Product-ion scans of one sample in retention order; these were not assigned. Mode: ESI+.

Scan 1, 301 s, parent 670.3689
555.935	20
557.037	12
562.872	4
572.943	5
573.983	31
574.947	21
580.927	6
585.992	4
591.864	5
598.907	5
603.958	11
604.860	7
605.220	4
606.089	4
607.014	4
621.991	100
622.976	38
623.899	5
634.024	4
634.956	8
651.872	8
652.996	8

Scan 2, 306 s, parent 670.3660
555.982	25
573.957	26
575.080	9
581.067	9
585.958	8
591.957	9
603.999	21
604.959	10
607.108	15
621.035	11
621.974	100
622.986	30
624.026	10
633.047	9
633.903	12
635.006	10
636.040	7
651.027	16
651.255	7
651.970	20
653.046	19
654.060	7

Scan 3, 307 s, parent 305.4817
240.930	12
269.023	4
272.074	3
273.050	5
274.922	100
275.946	8
277.001	5
287.012	16

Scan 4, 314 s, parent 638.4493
529.970	4
531.034	5
571.992	6
572.991	10
589.007	4
589.999	100
590.976	45
591.994	7
602.988	8
603.949	7
619.928	6
621.044	22
622.021	6

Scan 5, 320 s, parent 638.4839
327.093	7
331.034	5
461.121	3
529.950	5
562.080	3
571.961	8
572.999	10
589.055	8
590.024	100
591.001	34
591.956	6
619.093	5
620.065	6
621.021	12
622.119	7

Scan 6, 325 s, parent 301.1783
241.007	28
268.997	100
269.988	12

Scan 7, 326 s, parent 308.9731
151.043	20
161.087	6
175.077	7
201.025	5
203.049	35
207.018	9
214.980	5
221.075	15
229.072	6
231.047	17
243.015	23
245.063	14
249.028	8
255.020	7
258.975	5
261.032	27
271.017	11
273.007	18
289.036	59
290.021	12
291.045	100
292.030	6

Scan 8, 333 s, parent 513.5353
195.076	17
199.160	13
245.111	100
246.094	25
344.149	41
355.131	15
373.150	47
384.077	19
414.135	37
416.165	17
438.121	14
456.112	14
457.137	15
479.197	38
481.124	35
482.125	30
483.240	18
485.101	12
494.110	52
495.163	80
496.139	60
497.251	49

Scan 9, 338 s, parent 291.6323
227.014	7
231.038	28
232.009	6
243.002	6
245.049	27
255.031	4
273.035	100
274.035	10

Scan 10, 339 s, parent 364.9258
133.091	20
183.062	15
269.065	21
275.124	19
282.111	16
283.179	15
291.140	30
303.128	15
305.132	26
307.126	20
309.146	29
317.229	24
319.073	41
321.152	15
327.260	32
329.116	20
335.188	21
345.203	100
346.183	31
347.075	96
348.171	19
350.137	17

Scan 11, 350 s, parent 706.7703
380.355	5
398.338	33
399.341	8
560.382	100
561.341	35
562.348	6

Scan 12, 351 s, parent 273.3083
144.067	12
161.050	5
179.210	3
217.012	3
226.995	7
243.010	5
243.962	6
245.020	21
253.123	9
254.181	6
254.999	100
256.020	6

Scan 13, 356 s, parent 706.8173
380.255	4
398.316	32
399.288	9
560.351	100
561.319	45
562.422	8

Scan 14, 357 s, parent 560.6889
367.356	8
380.355	30
381.303	10
398.295	100
399.346	23
453.345	7
471.292	20
489.211	43
489.389	15
490.265	25
507.262	58
508.265	33
525.303	28
526.266	6
529.213	8
533.083	6
541.005	19
541.222	6
541.996	11
543.252	37
544.289	12
545.196	6

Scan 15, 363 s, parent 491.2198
313.137	7
331.213	8
345.208	7
354.141	11
391.295	6
401.271	13
418.184	5
419.263	34
420.265	16
425.294	7
435.262	9
436.263	5
437.276	79
438.254	20
453.256	14
454.274	7
455.264	100
456.293	28
471.240	15
472.242	8
473.286	58
474.288	16

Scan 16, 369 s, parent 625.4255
364.102	8
460.156	7
461.164	3
462.168	11
488.141	100
489.114	31
490.147	3

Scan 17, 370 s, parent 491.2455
337.108	46
338.133	9
355.084	100
355.666	9
356.074	13
387.106	28
417.283	5
419.258	8
435.286	14
436.262	6
437.222	9
438.264	4
453.286	35
454.263	13
455.282	15
456.283	8
460.113	70
461.114	7
471.256	40
472.241	13
473.297	13
474.215	5

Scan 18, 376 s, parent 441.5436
201.086	4
269.126	8
287.135	3
301.139	6
311.145	4
355.207	7
356.253	4
363.230	3
365.206	7
387.236	5
393.216	12
394.257	6
404.187	4
405.252	38
406.216	8
407.190	3
411.207	12
412.239	5
422.234	5
423.244	100
424.258	25
425.276	13

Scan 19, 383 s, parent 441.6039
269.094	4
273.180	4
301.202	4
325.167	10
337.154	4
365.150	5
367.225	5
387.171	5
388.284	5
393.285	9
395.243	4
396.267	4
404.173	5
405.241	41
406.255	12
407.279	5
411.263	12
422.226	12
423.261	100
424.250	27
424.863	3
425.251	15

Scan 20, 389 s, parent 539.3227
240.990	7
243.030	6
269.015	5
271.042	6
355.025	14
356.039	6
357.055	9
373.009	11
375.067	9
382.977	7
401.010	21
402.007	7
475.014	7
493.061	28
494.053	10
502.979	8
509.240	5
511.010	14
519.991	6
521.016	100
522.021	32
523.021	18

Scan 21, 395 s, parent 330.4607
115.996	32
118.001	10
196.978	4
213.908	6
216.008	5
225.872	100
226.777	7
226.957	6
227.927	82
228.950	4
242.946	8
256.959	21
268.874	26
270.884	28

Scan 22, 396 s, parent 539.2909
165.043	12
241.005	21
255.020	25
270.990	10
323.109	9
347.136	9
375.047	50
376.098	14
383.092	12
401.001	17
487.319	13
492.100	10
492.997	28
503.086	13
508.169	11
509.171	14
511.296	41
519.418	13
520.104	30
521.001	100
522.017	39
523.063	29

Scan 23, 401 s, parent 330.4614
115.983	34
185.017	3
190.022	4
197.020	5
208.065	4
213.963	6
225.903	100
226.913	7
227.893	76
242.950	6
244.957	3
257.034	16
268.896	37
270.921	25
310.884	3
311.098	8
312.067	7
313.158	6

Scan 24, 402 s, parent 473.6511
159.103	11
171.120	7
187.129	8
201.183	7
215.107	8
377.226	9
393.260	14
401.260	10
403.257	15
409.313	11
419.260	43
420.303	8
421.297	52
427.281	8
436.324	7
437.267	52
438.265	19
439.310	28
454.285	19
455.263	100
456.235	33
457.219	16

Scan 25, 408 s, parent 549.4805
223.049	7
279.107	9
293.186	7
297.066	8
363.203	8
365.143	10
369.105	7
381.255	19
402.006	34
403.056	11
431.278	8
432.211	11
445.346	7
449.340	12
513.283	7
515.379	12
522.080	9
530.211	24
531.280	100
532.010	15
532.358	23
533.296	39

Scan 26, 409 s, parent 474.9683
187.202	6
189.156	6
269.022	11
309.241	6
361.200	9
397.255	8
403.330	10
419.272	24
420.294	6
421.305	22
422.266	6
424.127	16
425.179	14
437.239	56
438.266	11
439.277	46
440.324	9
455.271	100
456.028	11
456.275	15
457.261	50
458.253	10

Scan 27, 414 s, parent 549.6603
279.107	6
291.207	5
363.221	7
365.235	4
513.255	4
515.319	11
519.371	3
529.285	63
530.261	23
530.994	6
531.342	28
532.288	14
533.325	100
534.319	7
545.295	9
547.309	3

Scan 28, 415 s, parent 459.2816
173.128	9
257.159	10
267.141	8
283.145	9
285.206	14
315.151	13
361.196	9
379.308	22
389.215	10
395.273	15
403.299	9
405.268	14
407.252	80
421.289	47
422.299	10
423.250	26
425.296	64
439.292	100
440.282	27
441.243	41
442.287	9
443.263	10

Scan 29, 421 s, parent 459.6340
267.183	12
301.170	10
313.224	15
315.170	10
347.224	11
377.266	12
379.256	17
387.246	15
389.249	14
395.255	10
397.209	11
405.273	23
406.253	16
407.258	78
411.249	11
422.335	20
423.257	79
425.275	54
440.280	57
441.276	100
442.305	25
443.089	23

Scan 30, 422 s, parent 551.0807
279.149	12
281.079	5
321.233	11
349.180	6
363.174	6
365.199	13
375.155	5
381.232	7
403.173	5
488.218	5
489.060	7
513.124	7
514.234	7
516.131	8
516.994	6
519.030	10
531.354	98
532.333	35
533.284	100
534.275	42
534.970	34
535.414	5

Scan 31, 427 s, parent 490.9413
217.136	11
263.104	10
297.179	9
401.228	20
407.258	10
417.377	10
419.305	43
420.335	12
425.272	14
435.332	29
436.323	17
437.305	67
438.249	17
443.304	9
453.308	61
454.299	14
455.324	62
456.330	20
471.288	100
472.288	31
473.319	73
474.347	10

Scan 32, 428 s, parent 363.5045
157.142	13
184.945	12
241.168	11
261.030	13
273.168	13
275.156	11
277.140	17
291.178	50
299.161	23
325.187	18
327.287	22
331.124	13
332.289	12
333.209	100
334.091	26
335.236	23
342.920	14
343.224	79
345.172	91
346.218	16
347.020	12
347.224	23

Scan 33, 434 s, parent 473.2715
143.125	5
149.077	8
159.109	6
199.112	5
203.073	5
215.185	6
227.177	5
377.266	5
397.279	6
399.317	6
401.291	15
402.320	5
419.273	33
435.283	21
436.226	6
437.270	70
438.215	14
453.247	44
454.290	24
455.267	100
456.282	26
457.200	9

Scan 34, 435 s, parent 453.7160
159.110	5
173.142	5
175.124	5
189.162	6
213.161	6
275.199	5
293.189	5
313.202	5
331.177	6
349.190	12
350.255	5
351.227	5
367.265	17
377.290	4
399.246	10
401.262	8
417.282	27
418.214	7
419.255	9
435.267	100
436.286	26
437.271	31

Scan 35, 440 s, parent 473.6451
183.124	7
199.091	8
279.131	8
297.211	18
311.120	8
315.223	13
329.214	12
361.244	11
385.255	8
403.245	53
409.251	18
419.290	15
420.234	9
421.278	90
436.316	20
437.299	45
438.317	17
439.287	100
454.236	46
455.209	69
456.313	16
457.295	96

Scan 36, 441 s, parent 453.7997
161.131	6
201.097	7
217.141	6
243.184	7
279.141	7
281.164	9
311.188	8
319.169	8
377.264	6
379.294	5
401.237	13
407.251	8
409.230	7
417.307	26
418.241	8
419.313	24
423.083	8
425.272	7
434.255	12
435.251	100
436.271	27
437.296	51

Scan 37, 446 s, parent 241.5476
177.195	7
177.928	5
184.991	5
188.046	63
191.024	20
193.030	6
197.079	5
205.076	50
206.067	100
206.953	6
209.998	7
210.888	4
211.122	4
222.084	5
223.005	31
225.982	30

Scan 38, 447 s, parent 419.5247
153.995	22
155.961	4
177.960	33
179.026	5
194.968	13
220.195	6
222.994	100
224.003	7
224.976	10
238.170	4
266.153	76
267.218	9
337.175	4
373.125	31
375.027	4
391.137	31
392.030	4
401.240	18
402.212	9
403.156	3

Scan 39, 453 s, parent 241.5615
158.053	4
177.013	5
179.139	7
180.192	34
181.116	8
188.025	60
189.084	5
205.073	32
206.047	100
207.033	5
212.060	4
213.060	3
222.048	16
222.964	18
224.989	4
226.008	26
231.991	4

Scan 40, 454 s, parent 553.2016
376.991	7
387.038	15
388.052	7
405.031	41
406.044	7
488.914	4
507.045	15
508.031	9
516.986	4
525.050	8
526.064	3
535.012	100
536.001	38
536.998	8

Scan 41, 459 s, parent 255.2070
136.084	17
145.115	31
149.084	19
152.134	3
182.053	43
184.053	42
193.075	29
209.084	49
213.179	40
226.178	39
235.146	16
237.005	100

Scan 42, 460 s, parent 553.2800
359.021	5
377.056	3
387.022	9
387.966	4
405.033	25
406.011	4
437.318	4
479.029	4
488.983	4
506.102	3
507.011	15
508.006	5
508.972	3
520.986	4
525.028	11
526.052	6
533.396	11
535.012	100
535.970	36
537.028	7

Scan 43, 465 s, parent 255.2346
109.102	55
139.059	29
157.144	43
178.966	26
189.147	86
191.180	41
195.050	71
197.138	26
199.147	25
217.111	52
219.172	100
231.147	31
235.104	80
236.272	56
237.137	45
239.059	26
247.022	31

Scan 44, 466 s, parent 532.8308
173.070	9
291.144	4
513.308	23
514.288	8
515.356	12
517.123	100

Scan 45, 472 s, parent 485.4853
159.160	21
173.097	21
177.118	21
189.149	22
197.119	21
199.152	33
213.144	21
293.237	29
321.208	20
339.222	75
357.236	46
403.344	21
431.272	40
433.276	80
437.287	28
449.237	56
450.257	22
451.270	65
455.255	24
466.186	26
467.259	100
469.336	28

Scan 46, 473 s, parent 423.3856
189.115	7
199.088	6
201.102	11
203.129	5
205.209	5
267.120	5
269.122	5
283.106	8
284.179	6
293.285	5
295.145	7
307.081	5
363.245	5
364.192	6
366.148	5
377.275	10
379.090	5
387.252	17
395.243	5
404.251	15
405.249	100
406.199	12

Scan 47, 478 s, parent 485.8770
187.158	6
199.191	8
323.232	8
339.200	6
341.189	6
387.275	7
405.306	15
415.303	16
421.265	14
423.288	6
431.212	9
433.274	100
439.234	7
441.228	8
449.208	13
451.275	93
457.290	7
467.111	47
467.299	9
468.084	15
468.299	12
469.269	47

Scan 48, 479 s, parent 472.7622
199.101	5
267.246	6
281.192	6
283.189	6
341.214	5
379.265	6
395.284	5
397.266	6
401.322	9
407.284	8
419.308	66
420.291	9
425.235	7
435.279	28
436.321	15
437.274	61
438.308	17
443.303	6
453.274	100
454.236	29
455.280	53
456.297	10

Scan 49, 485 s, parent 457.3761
185.182	3
189.194	3
191.122	5
199.102	4
207.089	11
215.161	4
217.148	3
229.137	4
329.265	4
403.244	16
404.280	7
411.235	4
419.267	13
420.289	7
421.268	38
422.315	13
423.241	4
437.291	26
438.292	14
439.276	100
440.279	18
441.247	6

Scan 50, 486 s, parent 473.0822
199.023	4
213.041	4
217.116	8
249.086	5
301.175	5
343.173	4
379.318	5
397.269	4
401.311	7
409.364	6
417.214	6
419.331	25
420.291	11
435.323	25
436.340	5
437.281	58
438.326	16
445.302	5
453.265	100
454.240	23
455.284	69
456.360	11

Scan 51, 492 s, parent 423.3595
187.173	22
211.060	22
241.101	23
277.083	22
280.148	20
281.168	22
283.058	27
295.117	54
305.170	25
307.222	24
319.232	30
351.164	21
365.242	30
369.119	20
377.206	20
392.116	23
393.236	21
403.214	34
404.313	40
405.233	100
406.241	34
407.307	63

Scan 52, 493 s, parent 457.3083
203.127	6
207.029	6
229.178	7
233.142	13
269.101	5
287.214	7
297.162	7
309.257	6
327.195	5
395.232	5
401.288	7
403.256	8
409.310	8
419.302	39
420.370	9
421.291	35
422.301	12
425.330	12
437.292	100
438.251	45
439.302	72
440.271	26

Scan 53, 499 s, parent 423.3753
175.184	9
190.144	8
263.166	18
267.192	9
277.052	16
281.123	15
283.090	8
291.156	13
295.157	10
310.176	9
335.169	12
337.232	10
349.227	12
365.165	10
375.192	9
377.260	23
378.201	9
387.219	15
403.270	66
404.255	63
405.261	100
406.299	9

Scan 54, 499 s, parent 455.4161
191.102	4
203.168	7
215.145	4
233.170	4
269.192	3
309.283	4
327.221	4
345.172	6
379.253	10
391.293	4
397.294	6
401.294	6
407.270	6
419.295	57
420.336	16
425.318	8
426.322	3
435.275	7
436.239	6
437.298	100
438.288	18
439.335	5

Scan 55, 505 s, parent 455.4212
201.116	5
203.122	6
227.115	6
279.102	6
311.228	4
313.117	4
315.167	8
327.268	5
329.285	4
379.319	8
391.277	5
401.311	7
407.231	7
409.299	8
417.291	6
419.277	39
420.259	15
435.317	19
436.278	14
437.295	100
438.310	21
439.317	9

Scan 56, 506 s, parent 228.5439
109.092	15
127.072	22
149.195	30
152.116	12
153.085	12
157.126	12
168.084	13
181.000	10
183.047	57
186.935	42
191.210	16
205.866	11
209.076	100
210.164	18

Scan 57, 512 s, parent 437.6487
147.138	8
159.100	7
183.100	8
199.144	7
201.074	7
213.188	8
215.152	8
227.169	7
229.177	10
297.210	7
303.102	37
304.082	8
313.170	8
325.182	7
333.167	11
363.264	7
379.275	7
401.353	22
402.277	15
419.257	100
420.241	35
421.297	14

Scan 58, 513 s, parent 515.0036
245.074	15
263.117	15
274.029	17
275.120	22
277.172	23
279.150	32
281.135	49
333.812	16
334.030	27
379.974	90
429.309	40
430.294	17
431.299	17
453.250	14
469.064	28
477.174	23
479.092	27
495.293	99
496.352	84
497.303	100
498.262	68
498.429	20

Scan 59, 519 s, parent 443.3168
175.122	13
199.101	11
231.084	7
267.163	22
269.157	10
277.168	11
285.182	15
295.167	41
313.166	41
314.132	10
331.213	100
332.169	20
365.262	12
379.275	16
389.218	9
397.260	13
407.199	29
408.311	10
423.290	17
424.241	13
425.273	75
426.271	17

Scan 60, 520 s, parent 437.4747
175.139	17
197.134	11
213.134	10
217.217	14
241.110	10
243.062	13
258.980	11
295.108	15
303.073	27
309.195	12
327.227	10
335.168	12
351.154	17
378.173	16
391.296	13
401.299	16
403.215	14
407.194	10
418.231	36
419.332	100
420.259	28
421.251	66

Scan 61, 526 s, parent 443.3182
175.147	6
183.143	5
187.168	6
267.145	6
295.133	5
301.134	7
302.086	9
313.169	11
331.213	17
365.283	5
379.218	12
383.235	6
395.249	8
397.268	6
405.272	28
406.326	5
407.273	22
411.066	12
423.287	100
424.283	32
425.260	40
426.257	12

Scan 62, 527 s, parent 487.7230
173.141	5
199.201	8
213.132	5
299.182	9
327.237	7
341.215	9
405.292	8
407.357	6
415.239	16
421.252	11
422.295	6
423.306	8
433.282	100
434.274	23
435.333	13
451.278	62
452.298	16
453.305	15
468.244	8
469.266	81
470.270	24
471.286	10

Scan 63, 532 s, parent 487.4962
227.223	9
253.265	9
307.229	8
327.183	8
341.154	12
375.213	12
405.202	10
421.327	9
423.325	17
424.326	9
433.291	45
434.256	13
435.361	18
439.308	9
450.353	13
451.278	46
452.282	19
453.266	32
468.305	32
469.297	100
470.275	32
471.300	24

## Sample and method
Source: Fungi
Mass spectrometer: amaZon X
Preparation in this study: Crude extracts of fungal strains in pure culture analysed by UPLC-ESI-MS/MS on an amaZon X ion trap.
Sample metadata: method: UPLC-ESI-MS/MS, amaZon X; material: crude extract of pure fungal culture; setting: root endosphere isolate
Project: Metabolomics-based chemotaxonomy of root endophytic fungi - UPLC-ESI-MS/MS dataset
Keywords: Endophytes, Fungi
MassIVE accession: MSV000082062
